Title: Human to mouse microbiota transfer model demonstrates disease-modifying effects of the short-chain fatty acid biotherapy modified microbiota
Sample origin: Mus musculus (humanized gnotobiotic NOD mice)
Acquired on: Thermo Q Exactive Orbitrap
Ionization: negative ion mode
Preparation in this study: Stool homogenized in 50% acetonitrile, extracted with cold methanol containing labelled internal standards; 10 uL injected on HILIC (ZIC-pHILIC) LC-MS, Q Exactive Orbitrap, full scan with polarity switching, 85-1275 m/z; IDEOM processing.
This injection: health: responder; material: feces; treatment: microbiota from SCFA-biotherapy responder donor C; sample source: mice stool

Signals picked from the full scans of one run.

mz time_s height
493.335 186 6.2e6
465.304 187 3.3e7
477.304 187 7.0e6
479.319 187 4.6e6
639.495 187 3.6e6
475.288 187 2.9e6
491.319 188 4.5e6
507.314 190 5.6e6
593.478 190 4.5e6
567.461 190 3.7e6
481.298 193 8.3e6
535.304 194 4.3e6
337.311 194 3.9e6
552.336 194 3.0e6
445.332 196 4.1e6
281.207 197 2.9e6
283.265 198 9.0e7
309.280 198 2.5e7
495.309 198 6.8e6
305.249 199 2.9e7
307.264 199 8.9e6
281.216 199 6.6e6
327.233 200 1.6e8
331.264 200 7.4e6
284.268 200 2.0e7
493.294 200 1.6e7
329.249 201 6.3e7
295.264 201 4.9e6
507.273 201 3.3e6
281.249 202 1.1e9
509.287 202 7.9e6
486.181 202 4.2e6
303.233 203 5.7e7
559.473 203 2.4e7
562.490 203 8.4e6
467.277 203 6.3e6
279.284 204 1.8e7
279.192 204 1.1e7
309.222 204 9.6e6
281.300 204 9.3e6
563.502 204 8.0e6
187.097 204 7.0e6
325.238 204 2.9e6
279.201 205 2.2e7
561.488 206 2.0e7
269.249 206 1.8e7
535.472 206 1.1e7
302.221 206 1.1e7
285.243 206 5.7e6
483.273 206 5.6e6
327.252 206 5.4e6
557.456 206 5.0e6
327.213 206 4.5e6
92.066 206 3.5e6
279.233 207 2.5e9
282.252 207 2.2e8
635.523 207 1.1e7
537.487 207 6.0e6
275.202 207 5.6e6
255.233 208 7.0e8
485.178 208 1.4e7
560.475 208 9.5e6
609.508 208 6.0e6
265.217 208 5.4e6
491.277 208 5.3e6
269.212 208 4.1e6
277.217 209 2.6e8
301.217 209 4.0e7
279.258 209 1.3e7
494.296 209 5.0e6
279.181 209 1.5e7
343.228 209 7.4e6
453.262 209 5.8e6
469.257 209 3.9e6
254.221 210 1.6e7
485.144 210 4.5e6
373.238 210 3.5e6
392.153 211 1.6e7
211.134 211 7.6e6
302.599 211 6.8e6
521.456 211 6.8e6
239.202 211 6.4e6
499.157 211 6.2e6
279.614 211 5.7e6
378.174 212 2.4e7
279.265 212 1.7e7
378.138 212 1.4e7
257.239 212 1.3e7
270.252 212 5.0e6
241.217 213 3.8e8
227.201 213 8.5e7
253.217 213 6.9e7
295.228 213 3.2e7
267.233 213 2.4e7
300.262 213 1.1e7
536.476 213 5.1e6
486.258 213 4.7e6
251.202 213 4.3e6
213.186 214 1.4e7
304.236 214 1.4e7
